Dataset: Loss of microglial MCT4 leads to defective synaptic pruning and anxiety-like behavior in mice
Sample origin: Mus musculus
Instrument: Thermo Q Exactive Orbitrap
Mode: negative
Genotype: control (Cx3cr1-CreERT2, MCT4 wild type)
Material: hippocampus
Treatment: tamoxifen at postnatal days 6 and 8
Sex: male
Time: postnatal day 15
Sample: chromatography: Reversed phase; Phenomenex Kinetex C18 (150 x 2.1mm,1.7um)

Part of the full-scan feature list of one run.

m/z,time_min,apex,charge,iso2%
421.148,2.04,1.6e4,-,-
838.535,2.04,1.1e4,1,-
760.489,2.04,9.1e3,1,-
552.273,2.04,8.9e3,-,-
801.940,2.04,6.2e3,2,-
738.508,2.04,4.8e3,-,-
790.535,2.05,2.2e4,1,20
722.514,2.05,1.4e4,-,-
169.122,2.05,1.0e4,-,-
359.199,2.05,5.7e3,-,-
339.236,2.05,4.2e3,-,-
868.518,2.06,7.1e3,-,-
906.524,2.07,4.2e3,-,-
473.218,2.08,6.8e4,-,-
459.202,2.08,2.4e4,-,-
855.502,2.08,1.2e4,-,-
119.035,2.08,6.5e3,-,-
211.133,2.09,2.4e4,-,-
881.518,2.09,1.9e4,-,-
313.238,2.09,8.6e3,-,-
255.196,2.09,6.1e3,-,-
524.277,2.09,4.3e3,-,-
450.296,2.09,4.3e3,-,-
375.260,2.09,3.5e3,-,-
407.265,2.10,7.6e4,-,-
419.151,2.10,4.0e4,1,-
467.232,2.10,1.4e4,-,-
819.518,2.10,1.2e4,-,-
241.181,2.10,6.9e3,-,-
907.533,2.10,5.9e3,-,-
456.272,2.10,3.2e3,-,-
132.866,2.10,3.0e3,-,-
406.307,2.11,4.5e3,-,-
750.539,2.11,4.1e3,-,-
257.176,2.12,6.5e4,-,-
134.895,2.12,4.1e3,-,-
779.516,2.15,4.8e3,-,-
100.998,2.15,9.5e4,-,-
163.025,2.15,2.4e4,-,-
129.032,2.15,1.1e4,-,-
133.027,2.15,5.6e3,-,-
193.026,2.15,4.4e3,-,-
118.003,2.16,8.8e4,-,-
117.019,2.16,8.6e4,-,-
69.008,2.16,7.1e4,-,-
94.003,2.16,6.4e4,-,-
104.024,2.16,6.4e4,-,-
97.003,2.16,5.9e4,-,-
141.019,2.16,5.9e4,-,-
65.013,2.16,5.8e4,-,-
80.000,2.16,5.5e4,-,-
132.019,2.16,5.1e4,-,-
159.030,2.16,5.0e4,-,-
145.014,2.16,4.6e4,-,-
66.008,2.16,4.6e4,-,-
103.016,2.16,4.2e4,-,-
102.008,2.16,4.1e4,-,-
133.014,2.16,4.1e4,-,-
161.046,2.16,3.8e4,-,-
107.011,2.16,3.8e4,-,-
65.997,2.16,3.7e4,-,-
109.003,2.16,3.6e4,-,-
123.030,2.16,3.5e4,-,-
174.041,2.16,3.1e4,-,-
89.013,2.16,3.1e4,-,-
119.024,2.16,2.9e4,-,-
149.046,2.16,2.9e4,-,-
144.019,2.16,2.9e4,-,-
146.035,2.16,2.8e4,-,-
155.035,2.16,2.7e4,-,-
138.030,2.16,2.7e4,-,-
136.014,2.16,2.6e4,-,-
121.014,2.16,2.6e4,-,-
123.019,2.16,2.5e4,-,-
156.030,2.16,2.4e4,-,-
98.023,2.16,2.4e4,-,-
121.998,2.16,2.3e4,-,-
111.019,2.16,2.2e4,-,-
96.008,2.16,2.2e4,-,-
133.998,2.16,2.2e4,-,-
98.011,2.16,2.1e4,-,-
150.030,2.16,2.0e4,-,-
172.025,2.16,1.9e4,-,-
98.034,2.16,1.8e4,-,-
130.027,2.16,1.8e4,-,-
82.016,2.16,1.8e4,-,-
146.046,2.16,1.8e4,-,-
79.016,2.16,1.7e4,-,-
121.003,2.16,1.6e4,-,-
157.014,2.16,1.6e4,-,-
168.030,2.16,1.6e4,-,-
148.014,2.16,1.6e4,-,-
158.035,2.16,1.6e4,-,-
79.029,2.16,1.5e4,-,-
128.011,2.16,1.5e4,-,-
144.043,2.16,1.4e4,-,-
200.057,2.16,1.4e4,-,-
175.025,2.16,1.3e4,-,-
144.030,2.16,1.3e4,-,-
99.990,2.16,1.2e4,-,-
126.030,2.16,1.2e4,-,-
104.011,2.16,1.2e4,-,-
177.041,2.16,1.1e4,-,-
162.030,2.16,1.1e4,-,-
146.022,2.16,1.0e4,-,-
109.998,2.16,9.8e3,-,-
132.006,2.16,9.4e3,-,-
85.003,2.16,9.3e3,-,-
96.019,2.16,9.2e3,-,-
190.036,2.16,9.1e3,-,-
213.052,2.16,9.0e3,-,-
140.009,2.16,8.6e3,-,-
123.006,2.16,8.4e3,-,-
187.025,2.16,7.9e3,-,-
204.052,2.16,7.6e3,-,-
202.036,2.16,7.5e3,-,-
100.014,2.16,7.2e3,-,-
72.992,2.16,6.7e3,-,-
210.041,2.16,6.6e3,-,-
100.002,2.16,6.6e3,-,-
139.025,2.16,6.6e3,-,-
169.038,2.16,6.6e3,-,-
154.027,2.16,6.3e3,-,-
124.998,2.16,5.6e3,-,-
216.052,2.16,5.3e3,-,-
203.093,2.16,5.1e3,-,-
137.022,2.16,4.9e3,-,-
201.041,2.16,4.8e3,-,-
237.053,2.16,4.6e3,-,-
158.022,2.16,4.0e3,-,-
197.046,2.16,3.9e3,-,-
229.047,2.16,3.8e3,-,-
295.228,2.17,2.9e4,-,-
271.228,2.17,1.9e4,-,-
677.448,2.17,3.8e3,-,-
284.267,2.17,3.6e3,-,-
408.268,2.18,1.8e4,-,-
154.040,2.18,4.1e3,-,-
403.288,2.19,4.1e4,1,-
150.066,2.19,2.3e4,-,-
173.082,2.19,2.2e4,-,-
269.212,2.19,1.8e4,-,-
135.066,2.19,1.4e4,-,-
133.039,2.19,1.4e4,-,-
177.077,2.19,1.3e4,-,-
190.072,2.19,1.0e4,-,-
319.227,2.19,9.1e3,-,-
252.100,2.19,7.4e3,-,-
176.057,2.19,7.1e3,-,-
204.088,2.19,6.2e3,-,-
115.039,2.19,5.7e3,-,-
199.061,2.19,5.5e3,-,-
228.088,2.19,5.4e3,-,-
427.181,2.19,4.9e3,-,-
84.019,2.19,4.6e3,-,-
94.028,2.19,4.6e3,-,-
191.056,2.19,4.5e3,-,-
251.105,2.19,4.3e3,-,-
116.933,2.19,4.2e3,-,-
133.051,2.20,9.6e4,1,6
91.029,2.20,9.5e4,1,8
109.039,2.20,8.1e4,1,-
118.040,2.20,6.9e4,1,-
124.050,2.20,6.6e4,-,-
107.024,2.20,5.0e4,-,-
159.066,2.20,4.6e4,1,-
341.174,2.20,4.4e4,-,-
147.066,2.20,4.4e4,-,-
95.024,2.20,4.3e4,-,-
136.050,2.20,3.6e4,-,-
186.078,2.20,3.5e4,-,-
110.034,2.20,3.3e4,-,-
172.062,2.20,3.1e4,1,19
68.013,2.20,3.1e4,-,-
163.061,2.20,3.0e4,-,-
105.044,2.20,2.9e4,-,-
148.050,2.20,2.9e4,-,-
82.039,2.20,2.7e4,-,-
82.028,2.20,2.7e4,-,-
97.039,2.20,2.6e4,-,-
144.055,2.20,2.5e4,-,-
198.078,2.20,2.4e4,-,-
119.035,2.20,2.3e4,-,-
138.066,2.20,2.1e4,-,-
96.055,2.20,2.0e4,-,-
175.061,2.20,2.0e4,-,-
469.283,2.20,1.9e4,1,-
786.507,2.20,1.9e4,-,-
405.304,2.20,1.8e4,-,-
134.071,2.20,1.6e4,-,-
121.039,2.20,1.6e4,-,-
225.089,2.20,1.5e4,-,-
200.093,2.20,1.4e4,-,-
84.008,2.20,1.4e4,-,-
343.170,2.20,1.4e4,-,-
108.055,2.20,1.4e4,-,-
160.062,2.20,1.4e4,-,-
80.024,2.20,1.4e4,-,-
188.093,2.20,1.2e4,-,-
115.013,2.20,1.2e4,-,-
